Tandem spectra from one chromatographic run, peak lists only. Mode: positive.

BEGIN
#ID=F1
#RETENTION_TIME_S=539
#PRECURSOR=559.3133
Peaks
216.9245 <0.585>
239.1781 <0.561>
273.9415 <0.573>
288.9314 <0.780>
289.9316 <0.536>
331.1826 <0.524>
380.2416 <0.610>
385.6807 <0.597>
401.2248 <0.524>
420.8020 <0.536>
423.9505 <0.622>
424.8891 <0.536>
426.8722 <0.536>
472.3255 <0.793>
477.3589 <0.536>
491.8466 <0.695>
499.3531 <0.805>
514.3813 <0.524>
517.3593 <0.549>
532.3823 <0.622>
556.4551 <0.927>
557.3646 <1.000>
END

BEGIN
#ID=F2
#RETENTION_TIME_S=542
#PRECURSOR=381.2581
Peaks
107.9651 <0.922>
109.0994 <0.855>
121.0675 <0.533>
158.9664 <0.633>
160.1324 <0.544>
183.1429 <0.467>
210.8692 <0.722>
223.0977 <0.700>
243.2132 <0.578>
243.9522 <0.522>
295.2034 <0.655>
297.3669 <0.611>
303.0894 <0.567>
305.1746 <0.422>
324.2564 <1.000>
334.1943 <0.489>
338.3352 <0.445>
345.0320 <0.500>
378.2150 <0.511>
378.9970 <0.644>
379.1922 <0.511>
379.2273 <0.489>
END

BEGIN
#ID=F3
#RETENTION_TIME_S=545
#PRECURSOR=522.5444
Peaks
149.0250 <0.836>
171.1410 <0.656>
233.1179 <0.803>
249.9074 <0.689>
258.9579 <0.672>
270.3182 <1.000>
275.8871 <0.672>
317.8995 <0.689>
342.1769 <0.721>
406.2487 <0.820>
411.2001 <0.672>
425.1997 <0.672>
456.1427 <0.738>
456.2812 <0.787>
457.9716 <0.852>
458.8236 <0.721>
461.3371 <0.787>
503.3174 <0.836>
519.3536 <0.689>
519.3963 <0.852>
520.4805 <0.951>
520.5886 <0.721>
END

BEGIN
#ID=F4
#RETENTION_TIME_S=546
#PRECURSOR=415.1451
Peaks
116.0532 <0.816>
144.1021 <0.325>
172.1154 <1.000>
173.1172 <0.350>
207.1301 <0.516>
225.1648 <0.392>
261.0724 <0.333>
261.2557 <0.325>
323.1574 <0.350>
331.1316 <0.408>
335.2243 <0.333>
342.2805 <0.366>
352.2781 <0.608>
353.2923 <0.333>
357.1396 <0.342>
370.7229 <0.450>
373.1517 <0.325>
377.2482 <0.425>
381.2350 <0.383>
390.2928 <0.333>
412.1857 <0.333>
413.2698 <0.550>
END

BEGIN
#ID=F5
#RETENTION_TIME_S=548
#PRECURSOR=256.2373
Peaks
120.0831 <0.477>
142.1599 <0.443>
151.1188 <0.568>
165.9189 <0.625>
181.1531 <0.613>
185.8858 <0.500>
201.2030 <0.409>
215.8881 <0.489>
218.1743 <0.591>
225.1469 <0.545>
237.2157 <0.454>
239.1532 <1.000>
254.2670 <0.443>
END

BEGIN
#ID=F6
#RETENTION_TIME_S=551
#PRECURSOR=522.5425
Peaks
113.1315 <0.462>
149.0274 <0.509>
227.0342 <0.377>
235.0203 <0.415>
249.9232 <0.387>
302.2201 <0.415>
311.1884 <0.387>
366.2540 <0.415>
391.0591 <0.651>
411.1895 <0.613>
455.2678 <0.434>
477.3751 <0.500>
485.0257 <0.415>
486.2489 <0.406>
490.8073 <0.481>
506.3061 <0.415>
507.4188 <0.406>
518.8582 <0.443>
519.3483 <0.622>
519.8181 <0.462>
520.3276 <0.396>
520.5854 <1.000>
END

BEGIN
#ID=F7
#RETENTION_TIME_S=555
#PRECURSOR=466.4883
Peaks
128.9575 <0.469>
158.9610 <0.469>
187.0619 <0.435>
213.0469 <0.461>
214.2450 <0.357>
242.2796 <0.357>
264.9211 <0.383>
277.1276 <0.504>
285.1939 <0.409>
357.8536 <0.383>
384.2040 <0.357>
397.7878 <0.365>
424.1786 <0.348>
426.1518 <0.374>
463.1976 <0.443>
463.2876 <1.000>
463.7808 <0.487>
464.1822 <0.383>
464.2797 <0.365>
464.3973 <0.391>
464.7576 <0.357>
464.7897 <0.609>
END

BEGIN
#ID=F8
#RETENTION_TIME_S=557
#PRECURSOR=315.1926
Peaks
125.0585 <0.862>
127.0981 <1.000>
178.8945 <0.604>
184.8853 <0.586>
233.2090 <0.828>
244.9005 <0.742>
254.1080 <0.828>
256.2677 <0.862>
258.2732 <0.690>
273.1017 <0.690>
297.1468 <0.811>
313.1533 <0.655>
313.2177 <0.931>
313.3434 <0.621>
END

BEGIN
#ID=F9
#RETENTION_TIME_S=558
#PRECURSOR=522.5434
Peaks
114.9329 <0.470>
190.9016 <0.531>
191.0006 <0.439>
226.9539 <0.735>
270.3161 <0.500>
339.0407 <0.470>
384.1685 <0.541>
411.1959 <1.000>
414.8182 <0.490>
435.8286 <0.500>
451.8308 <0.541>
461.8237 <0.449>
463.3342 <0.449>
479.3014 <0.776>
480.2750 <0.725>
485.8139 <0.449>
488.3167 <0.612>
502.2548 <0.572>
503.2987 <0.490>
519.3138 <0.592>
520.5612 <0.531>
520.8338 <0.459>
END

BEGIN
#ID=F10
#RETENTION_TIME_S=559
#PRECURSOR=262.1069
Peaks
153.0591 <0.522>
155.0420 <0.552>
172.9125 <0.746>
217.1551 <1.000>
220.9359 <0.686>
252.8817 <0.836>
260.1274 <0.642>
END

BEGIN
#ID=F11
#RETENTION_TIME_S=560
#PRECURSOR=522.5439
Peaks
142.9370 <0.766>
181.1177 <0.594>
184.8856 <0.578>
227.0487 <0.594>
240.2674 <0.578>
265.2381 <0.640>
270.3219 <0.687>
271.3253 <0.812>
331.2263 <0.687>
332.2283 <0.703>
386.9224 <0.594>
406.2479 <0.578>
411.1936 <0.875>
435.2928 <0.719>
452.3044 <0.609>
479.2625 <0.922>
480.2953 <0.750>
482.3162 <0.891>
513.3687 <0.828>
516.6828 <0.594>
520.3569 <1.000>
520.6023 <0.953>
END

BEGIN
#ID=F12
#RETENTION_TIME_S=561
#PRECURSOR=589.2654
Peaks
121.0643 <0.591>
144.0706 <0.302>
170.9751 <0.277>
173.0852 <0.296>
226.0366 <0.264>
247.2000 <0.264>
351.1137 <0.566>
353.1266 <0.321>
376.2429 <0.289>
427.2156 <0.321>
477.1946 <0.748>
477.2588 <1.000>
478.2652 <0.384>
485.3227 <0.271>
500.8600 <0.296>
502.8300 <0.283>
525.3475 <0.277>
573.7812 <0.271>
581.3165 <0.289>
586.3497 <0.340>
587.3586 <0.283>
587.4116 <0.503>
END

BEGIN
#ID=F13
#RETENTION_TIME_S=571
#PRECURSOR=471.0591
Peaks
116.0539 <0.426>
128.1455 <0.118>
137.1349 <0.097>
172.1149 <1.000>
196.1039 <0.104>
265.9616 <0.123>
268.0252 <0.246>
270.9707 <0.114>
286.0329 <0.251>
287.0396 <0.088>
288.0250 <0.132>
303.9435 <0.090>
327.3066 <0.101>
336.9226 <0.095>
373.7106 <0.099>
375.1813 <0.097>
395.1635 <0.154>
396.1647 <0.092>
441.2601 <0.090>
468.5169 <0.104>
469.2905 <0.459>
469.4553 <0.099>
END

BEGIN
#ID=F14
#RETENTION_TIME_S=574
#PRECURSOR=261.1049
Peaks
204.9873 <0.893>
206.1511 <0.787>
241.1068 <0.808>
246.2155 <0.936>
259.0885 <0.979>
259.1169 <1.000>
259.1461 <0.936>
END

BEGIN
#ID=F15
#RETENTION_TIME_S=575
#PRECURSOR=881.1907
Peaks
128.1477 <0.031>
172.1158 <0.107>
173.1141 <0.037>
174.1103 <0.033>
226.9528 <0.040>
227.9573 <0.040>
286.0352 <0.064>
288.0374 <0.031>
469.2934 <0.046>
471.1034 <1.000>
472.1072 <0.303>
473.1010 <0.674>
474.1046 <0.196>
475.0973 <0.095>
476.1053 <0.035>
END

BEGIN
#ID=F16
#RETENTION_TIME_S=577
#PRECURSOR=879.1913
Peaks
116.0505 <0.113>
128.1477 <0.093>
172.1154 <0.262>
265.9664 <0.147>
268.0156 <0.125>
286.0379 <0.077>
333.8736 <0.073>
382.3033 <0.088>
430.9119 <0.086>
430.9349 <0.097>
464.2130 <0.073>
466.5393 <0.086>
470.4408 <0.077>
471.1057 <1.000>
472.1035 <0.395>
473.1018 <0.814>
474.1021 <0.367>
475.0998 <0.337>
478.9280 <0.081>
540.8885 <0.096>
692.4657 <0.091>
781.8228 <0.072>
END

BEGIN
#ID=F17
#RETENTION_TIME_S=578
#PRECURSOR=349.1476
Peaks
113.0597 <0.620>
135.0007 <0.507>
162.0972 <0.887>
179.1824 <0.549>
198.2172 <0.803>
209.1711 <0.704>
218.1784 <0.577>
279.0426 <0.521>
281.9099 <0.873>
293.1246 <0.704>
314.2852 <0.563>
346.1972 <0.634>
347.1223 <1.000>
347.1593 <0.831>
347.2567 <0.591>
END

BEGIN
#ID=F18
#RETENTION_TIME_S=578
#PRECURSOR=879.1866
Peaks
116.0549 <0.176>
135.0053 <0.086>
158.9651 <0.075>
159.0291 <0.076>
159.1194 <0.070>
172.1159 <0.224>
226.9504 <0.125>
270.0187 <0.120>
275.8843 <0.072>
308.0453 <0.070>
420.1246 <0.075>
430.9098 <0.073>
456.2838 <0.072>
471.1049 <1.000>
472.1062 <0.195>
473.1031 <0.616>
474.1011 <0.096>
515.8802 <0.072>
550.4263 <0.073>
562.2471 <0.070>
799.8177 <0.081>
807.5674 <0.089>
END

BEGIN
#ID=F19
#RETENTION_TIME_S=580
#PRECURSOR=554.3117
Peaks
142.9381 <0.179>
158.9642 <0.168>
166.0886 <0.215>
177.1089 <0.165>
221.1442 <0.165>
232.1294 <0.201>
243.1828 <0.251>
276.1626 <0.226>
282.9486 <0.183>
315.1506 <0.211>
417.2441 <0.208>
485.3170 <0.161>
538.9771 <0.183>
540.2527 <0.161>
543.3872 <0.319>
550.6283 <0.229>
551.3570 <1.000>
551.6382 <0.247>
551.8254 <0.211>
551.8925 <0.366>
552.3518 <0.279>
552.5254 <0.222>
END

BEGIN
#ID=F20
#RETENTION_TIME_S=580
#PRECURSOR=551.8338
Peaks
129.9950 <0.678>
133.0834 <0.774>
166.0860 <0.645>
177.1089 <0.839>
204.0896 <0.678>
254.1408 <0.645>
263.9421 <0.791>
269.9491 <1.000>
276.1593 <0.742>
289.1636 <0.645>
298.1676 <0.742>
353.7647 <0.710>
398.0318 <0.839>
417.2352 <0.661>
419.1067 <0.645>
477.3815 <0.645>
485.7861 <0.678>
516.8444 <0.645>
518.3245 <0.710>
537.0067 <0.936>
540.8891 <0.758>
544.3897 <0.678>
END

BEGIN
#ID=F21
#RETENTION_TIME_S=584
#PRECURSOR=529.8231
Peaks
129.9860 <0.730>
133.0872 <0.529>
177.1117 <1.000>
177.1302 <0.541>
210.1223 <0.683>
226.9498 <0.588>
226.9814 <0.565>
276.1661 <0.683>
293.2106 <0.565>
317.9331 <0.730>
336.2718 <0.612>
358.2695 <0.600>
380.2736 <0.635>
392.1949 <0.588>
403.0851 <0.494>
431.3242 <0.529>
439.2899 <0.576>
460.3486 <0.588>
521.3691 <0.906>
521.7958 <0.529>
521.8606 <0.529>
527.3970 <0.765>
END

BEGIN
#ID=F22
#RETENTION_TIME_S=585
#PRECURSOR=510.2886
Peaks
144.0739 <0.079>
172.1139 <0.101>
184.1058 <0.059>
199.1263 <0.052>
221.1384 <0.069>
226.9477 <0.055>
228.9518 <0.064>
241.9929 <0.059>
254.2963 <0.055>
257.3033 <0.060>
373.2104 <0.055>
439.1603 <0.053>
441.3003 <0.055>
471.1024 <0.086>
473.1064 <0.055>
499.8420 <0.088>
500.3718 <0.101>
500.8632 <0.054>
507.3264 <0.194>
507.4075 <0.055>
508.5790 <1.000>
508.6990 <0.061>
END

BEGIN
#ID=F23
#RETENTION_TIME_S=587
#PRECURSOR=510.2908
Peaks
111.1118 <0.068>
188.1039 <0.067>
265.1365 <0.070>
336.2484 <0.070>
337.1299 <0.064>
358.7785 <0.062>
373.2112 <0.073>
380.2777 <0.124>
471.1091 <0.120>
472.1081 <0.104>
474.3441 <0.067>
475.3412 <0.065>
476.8215 <0.076>
478.7872 <0.063>
499.3578 <0.070>
500.0049 <0.064>
500.3476 <0.105>
507.3255 <0.190>
507.8031 <0.072>
508.3343 <0.210>
508.5837 <1.000>
508.7879 <0.070>
END

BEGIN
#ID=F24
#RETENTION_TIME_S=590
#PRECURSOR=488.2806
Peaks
127.1433 <0.389>
144.0784 <0.590>
216.9145 <0.453>
221.1379 <0.421>
232.9879 <0.505>
242.9187 <0.474>
269.8669 <0.442>
314.2395 <0.526>
345.2171 <0.484>
351.2017 <0.821>
354.9438 <0.400>
359.2071 <0.547>
362.2187 <0.621>
423.2134 <0.505>
432.2740 <0.432>
443.2592 <0.442>
448.1988 <0.432>
477.3413 <0.463>
477.8465 <0.474>
485.2845 <1.000>
485.7917 <0.600>
488.2747 <0.621>
END

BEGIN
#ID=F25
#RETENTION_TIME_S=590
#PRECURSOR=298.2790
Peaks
155.1467 <0.677>
186.2228 <0.692>
209.0647 <0.600>
256.1042 <0.631>
263.1697 <1.000>
END

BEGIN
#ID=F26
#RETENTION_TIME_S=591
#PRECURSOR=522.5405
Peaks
142.9380 <0.373>
184.8896 <0.381>
240.2706 <0.373>
254.8773 <0.381>
266.7033 <0.398>
270.2762 <0.331>
270.3229 <0.653>
316.1865 <0.339>
331.2227 <1.000>
334.2135 <0.416>
362.9393 <0.381>
437.1490 <0.365>
480.3073 <0.466>
485.2865 <0.449>
488.3338 <0.780>
488.8343 <0.806>
492.1478 <0.381>
494.3527 <0.348>
503.3198 <0.703>
519.3489 <0.407>
519.3807 <0.339>
520.5557 <0.517>
END

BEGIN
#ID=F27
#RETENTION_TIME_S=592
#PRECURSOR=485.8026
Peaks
159.1149 <0.686>
166.0938 <0.761>
177.1116 <0.657>
226.9530 <0.612>
239.2217 <0.717>
283.9469 <0.881>
314.2402 <0.701>
329.1841 <0.732>
336.9282 <0.612>
351.2041 <0.776>
424.1931 <0.657>
424.8162 <0.955>
433.8068 <0.776>
438.2312 <0.612>
441.2894 <0.642>
449.7638 <0.791>
478.3321 <0.955>
482.2540 <0.732>
482.3894 <0.627>
483.2664 <1.000>
483.3007 <0.657>
483.5449 <0.732>
END

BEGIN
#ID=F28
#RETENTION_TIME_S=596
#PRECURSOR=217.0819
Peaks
117.9345 <0.787>
144.0974 <0.787>
215.0122 <1.000>
END

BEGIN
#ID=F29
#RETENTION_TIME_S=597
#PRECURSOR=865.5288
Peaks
135.0078 <0.600>
140.0685 <0.430>
169.1510 <0.480>
210.0729 <0.600>
220.9399 <0.430>
226.9490 <1.000>
242.9220 <0.430>
254.9563 <0.540>
265.9624 <0.450>
365.1632 <0.480>
400.9023 <0.470>
404.2915 <0.540>
411.4920 <0.460>
430.9103 <0.750>
471.0974 <0.650>
498.9676 <0.470>
627.6238 <0.520>
628.8605 <0.540>
660.7877 <0.580>
664.8905 <0.580>
730.8541 <0.450>
783.3729 <0.440>
END

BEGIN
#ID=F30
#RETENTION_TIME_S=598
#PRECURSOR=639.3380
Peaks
132.0836 <0.603>
158.9635 <0.388>
166.9154 <0.397>
226.9515 <0.888>
235.1406 <0.474>
283.2614 <0.638>
296.3294 <0.500>
342.2267 <0.388>
350.9828 <0.414>
362.9244 <0.827>
369.0255 <0.397>
393.2005 <0.422>
409.3970 <0.405>
498.9199 <0.379>
499.8002 <0.422>
529.3767 <0.388>
568.4034 <0.388>
569.3192 <0.405>
624.4451 <0.379>
626.9227 <0.397>
637.3657 <0.397>
637.3986 <1.000>
END

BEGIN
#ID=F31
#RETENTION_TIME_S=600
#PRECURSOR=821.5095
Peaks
135.0033 <0.602>
158.9616 <0.518>
225.1086 <0.530>
226.9563 <1.000>
265.9660 <0.808>
285.2522 <0.579>
297.1788 <0.530>
362.9229 <0.940>
369.1892 <0.554>
430.9240 <0.602>
454.8366 <0.542>
464.9054 <0.530>
504.9632 <0.808>
546.3087 <0.542>
565.8438 <0.530>
683.1496 <0.639>
687.3004 <0.602>
688.8347 <0.518>
817.5009 <0.542>
818.6201 <0.554>
819.4611 <0.988>
819.5590 <0.602>
END

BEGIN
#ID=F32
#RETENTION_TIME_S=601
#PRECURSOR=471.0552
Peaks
116.0551 <0.141>
172.1137 <1.000>
173.1089 <0.227>
240.9629 <0.222>
243.2972 <0.318>
265.9627 <0.237>
268.0333 <0.293>
275.1085 <0.232>
286.0421 <0.202>
289.1732 <0.242>
295.0217 <0.242>
302.1655 <0.182>
419.4481 <0.222>
427.8634 <0.232>
468.3009 <0.247>
469.2876 <0.212>
469.3474 <0.192>
469.3926 <0.318>
469.5089 <0.146>
END

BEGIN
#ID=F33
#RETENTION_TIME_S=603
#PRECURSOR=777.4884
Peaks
152.1554 <0.909>
227.9621 <0.758>
301.1704 <0.637>
305.1750 <0.667>
308.2621 <0.682>
342.3583 <0.637>
369.2921 <0.712>
376.0364 <0.652>
413.2776 <1.000>
415.2740 <0.652>
430.9292 <0.909>
493.5515 <0.637>
495.2935 <0.667>
520.3323 <0.637>
521.3358 <0.682>
569.2940 <0.652>
634.9419 <0.879>
681.4393 <0.682>
733.3679 <0.728>
740.4754 <0.712>
773.6471 <0.758>
775.5961 <0.652>
END

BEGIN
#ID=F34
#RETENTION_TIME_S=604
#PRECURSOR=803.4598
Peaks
301.1404 <0.105>
413.2663 <1.000>
414.2690 <0.304>
415.2718 <0.036>
END

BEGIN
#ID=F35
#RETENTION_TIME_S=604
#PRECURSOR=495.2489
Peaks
90.9751 <0.195>
158.9629 <0.226>
209.1592 <0.217>
226.9525 <1.000>
228.9509 <0.231>
242.2810 <0.199>
260.8954 <0.208>
349.1755 <0.195>
362.7595 <0.199>
385.1682 <0.208>
411.1236 <0.204>
429.2051 <0.190>
430.9834 <0.199>
441.2833 <0.249>
457.1292 <0.204>
476.4845 <0.267>
492.3024 <0.326>
493.2896 <0.484>
493.3557 <0.222>
493.4373 <0.195>
493.5493 <0.253>
495.2445 <0.575>
END

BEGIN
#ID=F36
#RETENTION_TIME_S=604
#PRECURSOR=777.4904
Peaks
150.1248 <0.443>
158.9661 <1.000>
215.1314 <0.580>
247.1693 <0.455>
305.1719 <0.580>
309.1352 <0.557>
362.0664 <0.693>
380.0934 <0.568>
385.2307 <0.477>
390.2545 <0.659>
393.2966 <0.682>
413.2675 <0.546>
474.4022 <0.568>
522.5753 <0.455>
620.9113 <0.500>
703.4568 <0.671>
745.9081 <0.455>
758.5786 <0.477>
773.4900 <0.728>
774.4960 <0.477>
774.6525 <0.455>
775.5358 <0.671>
END

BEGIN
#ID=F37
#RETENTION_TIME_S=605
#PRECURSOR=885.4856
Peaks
226.9512 <0.089>
301.1400 <0.033>
413.2656 <0.309>
414.2719 <0.090>
473.1012 <0.031>
492.5467 <0.039>
494.5642 <0.082>
495.2991 <1.000>
496.3019 <0.292>
497.3027 <0.072>
513.3037 <0.065>
815.5275 <0.033>
881.5995 <0.032>
883.6626 <0.030>
END

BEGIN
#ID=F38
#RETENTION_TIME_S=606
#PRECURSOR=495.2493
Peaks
108.0825 <0.239>
120.9432 <0.223>
148.0353 <0.321>
158.9656 <0.359>
226.9536 <1.000>
242.2884 <0.206>
267.1889 <0.256>
288.9417 <0.234>
292.1328 <0.212>
329.1564 <0.234>
329.3513 <0.332>
359.9031 <0.256>
362.9261 <0.337>
413.2693 <0.391>
431.1679 <0.239>
455.1264 <0.206>
457.1192 <0.223>
459.4245 <0.256>
460.8104 <0.223>
477.1825 <0.218>
488.9582 <0.245>
493.2750 <0.223>
END

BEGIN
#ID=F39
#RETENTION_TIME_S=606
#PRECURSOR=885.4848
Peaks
173.1321 <0.066>
217.9648 <0.062>
226.9461 <0.139>
243.9325 <0.065>
299.1935 <0.072>
322.9915 <0.068>
410.4824 <0.064>
413.2657 <0.301>
414.2715 <0.096>
417.2606 <0.065>
430.9214 <0.096>
473.0949 <0.088>
494.5659 <0.256>
495.2993 <1.000>
496.2980 <0.447>
497.3057 <0.077>
514.3470 <0.064>
754.0185 <0.066>
756.5500 <0.070>
815.5197 <0.081>
882.6617 <0.089>
883.6434 <0.077>
END

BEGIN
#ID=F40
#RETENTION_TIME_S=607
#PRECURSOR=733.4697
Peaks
158.9610 <0.625>
159.0757 <0.414>
294.9545 <0.344>
367.1322 <0.391>
430.9109 <0.359>
433.1730 <0.445>
492.2998 <0.828>
493.2969 <0.547>
495.2950 <0.367>
498.9146 <0.399>
537.3522 <0.484>
561.7998 <0.445>
656.4882 <0.320>
666.4250 <0.352>
671.8804 <0.320>
674.8903 <0.320>
691.3688 <0.320>
694.8520 <0.328>
707.9561 <0.344>
729.6130 <0.344>
731.5302 <0.438>
733.4702 <1.000>
END

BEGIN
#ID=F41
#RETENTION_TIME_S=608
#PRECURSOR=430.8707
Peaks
109.1030 <0.182>
127.1154 <0.069>
158.9652 <0.166>
226.9521 <1.000>
228.9616 <0.067>
230.9770 <0.060>
294.9475 <0.062>
307.9836 <0.077>
311.2971 <0.141>
314.3145 <0.062>
355.1171 <0.061>
362.9410 <0.082>
363.9293 <0.098>
393.3764 <0.083>
402.3900 <0.065>
411.3713 <0.105>
415.2501 <0.062>
428.2868 <0.114>
428.3625 <0.061>
429.2263 <0.084>
429.2764 <0.179>
429.3081 <0.261>
END

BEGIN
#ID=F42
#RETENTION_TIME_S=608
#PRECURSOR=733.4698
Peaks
166.1305 <0.731>
189.0854 <0.657>
226.9487 <1.000>
307.1741 <0.791>
311.2849 <0.657>
311.9382 <0.657>
325.0499 <0.777>
336.9216 <0.627>
339.0027 <0.702>
345.3141 <1.000>
369.2164 <0.672>
377.2069 <0.687>
404.9283 <0.911>
492.2887 <0.836>
492.3723 <0.836>
528.9406 <0.702>
531.9098 <0.687>
552.9128 <0.642>
586.8150 <0.687>
612.4296 <0.777>
667.4060 <0.777>
730.4443 <0.687>
END

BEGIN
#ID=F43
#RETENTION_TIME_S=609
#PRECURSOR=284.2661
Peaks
98.0979 <1.000>
98.9827 <0.707>
145.0125 <0.638>
194.8715 <0.896>
215.0660 <0.690>
216.9227 <0.603>
227.8551 <0.638>
239.1485 <0.724>
265.2567 <0.707>
266.2837 <0.638>
282.1900 <0.758>
END

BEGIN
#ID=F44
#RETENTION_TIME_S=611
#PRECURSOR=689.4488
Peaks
158.9579 <0.702>
172.1179 <0.524>
217.0787 <0.607>
226.9509 <1.000>
243.1687 <0.678>
265.9708 <0.512>
363.0086 <0.690>
430.9243 <0.535>
438.2780 <0.643>
476.3746 <0.524>
484.9434 <0.524>
486.9718 <0.559>
620.3841 <0.512>
641.8503 <0.559>
651.4122 <0.524>
656.4796 <0.512>
664.7174 <0.512>
681.9221 <0.512>
685.4418 <0.809>
685.9198 <0.535>
687.4568 <0.535>
687.5776 <0.797>
END

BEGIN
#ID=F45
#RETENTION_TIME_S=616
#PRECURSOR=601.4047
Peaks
197.1227 <0.614>
200.0638 <0.614>
226.9492 <1.000>
305.2465 <0.520>
313.0226 <0.480>
328.0207 <0.574>
328.9979 <0.493>
329.1278 <0.480>
340.9997 <0.493>
401.9407 <0.547>
402.2639 <0.520>
507.2162 <0.627>
541.3784 <0.587>
558.1622 <0.640>
558.2374 <0.507>
558.5544 <0.893>
561.3989 <0.627>
566.8918 <0.547>
568.8499 <0.493>
598.8901 <0.614>
599.3419 <0.813>
599.4224 <0.493>
END

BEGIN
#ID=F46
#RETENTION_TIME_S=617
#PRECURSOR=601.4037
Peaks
129.9875 <0.295>
135.0003 <0.295>
226.9488 <1.000>
228.9657 <0.309>
239.9903 <0.295>
243.1722 <0.381>
272.1948 <0.432>
290.9715 <0.309>
327.0416 <0.338>
362.9236 <0.317>
366.9851 <0.396>
420.8536 <0.331>
493.3905 <0.302>
529.3046 <0.352>
595.0202 <0.317>
598.3912 <0.604>
598.5659 <0.360>
598.8962 <0.460>
599.3315 <0.669>
599.4138 <0.345>
599.4642 <0.309>
601.4084 <0.367>
END

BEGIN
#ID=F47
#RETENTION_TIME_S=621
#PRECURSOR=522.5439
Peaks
190.8720 <0.482>
240.2621 <0.530>
261.9283 <0.647>
264.2661 <0.671>
270.3137 <1.000>
271.3296 <0.576>
331.2204 <0.530>
359.1540 <0.565>
437.7593 <0.565>
447.2469 <0.506>
455.1648 <0.541>
476.9543 <0.541>
488.3417 <0.717>
491.7535 <0.717>
503.2958 <0.812>
519.2322 <0.553>
519.3373 <0.518>
519.5679 <0.871>
520.3214 <0.635>
520.4723 <0.530>
520.5775 <0.682>
520.8405 <0.600>
END

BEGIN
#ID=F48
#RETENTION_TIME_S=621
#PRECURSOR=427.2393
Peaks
158.9629 <0.201>
200.0138 <0.206>
226.9532 <1.000>
271.2477 <0.196>
309.2720 <0.239>
311.2917 <0.386>
320.9580 <0.206>
352.1677 <0.190>
358.9541 <0.190>
361.2004 <0.196>
367.2185 <0.196>
368.2295 <0.201>
385.2371 <0.375>
386.1742 <0.456>
386.2314 <0.266>
424.4453 <0.152>
424.4904 <0.408>
425.2947 <0.380>
425.4545 <0.201>
425.4941 <0.418>
END

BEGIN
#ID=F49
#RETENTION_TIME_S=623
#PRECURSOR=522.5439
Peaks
143.9373 <0.268>
184.8904 <0.380>
226.9474 <0.257>
234.0272 <0.246>
243.1726 <0.257>
254.2812 <0.240>
270.3142 <0.497>
271.3137 <0.302>
281.9043 <0.263>
285.2816 <0.235>
302.1995 <0.240>
388.8670 <0.268>
456.8582 <0.246>
458.9474 <0.279>
485.2801 <0.274>
485.8105 <0.324>
519.3195 <0.458>
519.3694 <0.279>
519.5625 <0.542>
520.3302 <0.430>
520.4354 <0.246>
520.5777 <1.000>
END

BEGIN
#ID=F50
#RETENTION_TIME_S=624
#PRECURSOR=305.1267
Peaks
68.0697 <0.210>
106.0161 <0.330>
128.9486 <0.205>
156.8934 <0.216>
167.0045 <0.233>
169.0082 <0.210>
196.9751 <0.222>
236.9948 <0.267>
266.8255 <0.381>
287.2506 <0.222>
288.1314 <0.256>
289.2198 <0.199>
303.1028 <1.000>
303.1467 <0.369>
END

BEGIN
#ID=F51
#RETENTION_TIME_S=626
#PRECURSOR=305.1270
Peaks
123.0797 <0.962>
158.9637 <0.788>
161.0146 <1.000>
168.9798 <0.769>
206.9667 <0.942>
212.2435 <0.962>
303.1075 <0.769>
303.1385 <0.962>
END

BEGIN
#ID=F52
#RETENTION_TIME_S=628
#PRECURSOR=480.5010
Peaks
133.0816 <0.223>
226.9503 <0.347>
228.2648 <0.267>
250.1496 <0.238>
256.3105 <0.198>
283.2598 <0.267>
294.9900 <0.173>
297.2153 <0.193>
343.2265 <0.233>
347.1595 <0.183>
362.9563 <0.213>
363.2520 <0.178>
367.1834 <0.203>
405.0985 <0.203>
413.0902 <0.208>
426.2258 <0.262>
441.3000 <1.000>
442.2986 <0.435>
444.3182 <0.282>
460.3205 <0.178>
477.2836 <0.208>
477.3184 <0.223>
END

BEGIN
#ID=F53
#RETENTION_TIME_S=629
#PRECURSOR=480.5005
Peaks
149.0249 <0.170>
158.9686 <0.136>
194.8614 <0.163>
210.1183 <0.160>
226.2584 <0.170>
226.9622 <0.170>
247.1129 <0.170>
254.3205 <0.139>
256.2978 <0.126>
270.3207 <0.163>
287.0685 <0.173>
332.8384 <0.146>
355.3028 <0.163>
374.6668 <0.269>
409.2538 <0.139>
416.0597 <0.163>
433.3241 <0.173>
439.2751 <0.136>
441.2974 <1.000>
442.3006 <0.326>
443.3124 <0.129>
448.3913 <0.136>
END

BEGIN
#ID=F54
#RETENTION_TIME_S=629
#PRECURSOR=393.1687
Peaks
90.9732 <0.278>
149.0279 <0.333>
167.0404 <0.361>
197.1258 <0.396>
243.8461 <0.243>
334.2446 <0.278>
347.3153 <0.327>
349.1716 <0.278>
390.2611 <1.000>
391.1613 <0.319>
391.2075 <0.264>
391.2552 <0.327>
END

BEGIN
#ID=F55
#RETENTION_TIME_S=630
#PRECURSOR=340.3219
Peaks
131.0668 <0.895>
135.0006 <0.702>
189.9577 <0.702>
229.1016 <0.684>
251.1012 <0.667>
273.1086 <0.684>
296.1911 <0.772>
326.1813 <0.737>
338.3349 <1.000>
END

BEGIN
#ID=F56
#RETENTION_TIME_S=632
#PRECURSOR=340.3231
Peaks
151.1501 <0.541>
166.1004 <0.408>
168.0703 <0.459>
203.0692 <0.378>
255.1202 <0.408>
259.0887 <0.398>
273.1012 <0.592>
301.1137 <0.480>
301.2086 <0.306>
338.1398 <0.357>
338.2044 <0.521>
338.3497 <1.000>
END

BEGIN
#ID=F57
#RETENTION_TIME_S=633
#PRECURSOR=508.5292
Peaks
152.9728 <0.150>
177.1129 <0.161>
200.1002 <0.195>
226.9496 <0.150>
230.1498 <0.213>
258.2789 <0.180>
259.2806 <0.150>
265.1699 <0.202>
286.9767 <0.191>
306.8962 <0.262>
371.1543 <0.191>
371.8867 <0.161>
372.1707 <0.161>
424.1694 <0.169>
441.2975 <1.000>
442.2927 <0.213>
464.4348 <0.150>
470.8713 <0.157>
471.1034 <0.229>
505.3346 <0.187>
505.3832 <0.165>
506.2885 <0.225>
END

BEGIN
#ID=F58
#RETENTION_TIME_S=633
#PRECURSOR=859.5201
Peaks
226.9522 <0.065>
315.1540 <0.067>
441.2971 <1.000>
442.3016 <0.311>
443.3087 <0.082>
548.1854 <0.033>
857.5991 <0.030>
END

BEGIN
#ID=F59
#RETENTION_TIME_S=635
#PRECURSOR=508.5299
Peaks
90.9787 <0.165>
158.9606 <0.137>
216.9204 <0.154>
226.9515 <0.199>
256.2589 <0.145>
270.3119 <0.128>
309.2637 <0.134>
369.1830 <0.128>
371.1667 <0.162>
374.0461 <0.145>
437.2498 <0.140>
439.1543 <0.177>
440.1439 <0.128>
441.2949 <1.000>
442.3069 <0.353>
443.3029 <0.308>
448.9844 <0.131>
449.7900 <0.120>
469.4003 <0.148>
505.3458 <0.140>
506.3051 <0.171>
506.3379 <0.142>
END

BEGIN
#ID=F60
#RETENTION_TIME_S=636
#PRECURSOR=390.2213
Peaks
133.0877 <0.541>
158.9682 <0.918>
166.0908 <0.606>
221.0835 <0.459>
252.0469 <0.523>
252.8738 <1.000>
269.2449 <0.477>
319.2303 <0.477>
320.8519 <0.642>
322.9916 <0.698>
323.1239 <0.468>
325.0638 <0.615>
325.1369 <0.505>
326.3254 <0.440>
341.1941 <0.450>
345.2892 <0.440>
371.2306 <0.514>
371.2924 <0.707>
387.2350 <0.523>
388.2402 <0.698>
388.3854 <0.862>
390.2193 <0.725>
END

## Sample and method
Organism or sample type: Cyanobacteria
Instrument: maXis
Preparation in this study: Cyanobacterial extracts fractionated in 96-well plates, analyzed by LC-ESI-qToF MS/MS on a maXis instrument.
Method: LC-ESI-qToF MS/MS, maXis
Project: Cyanobacteria
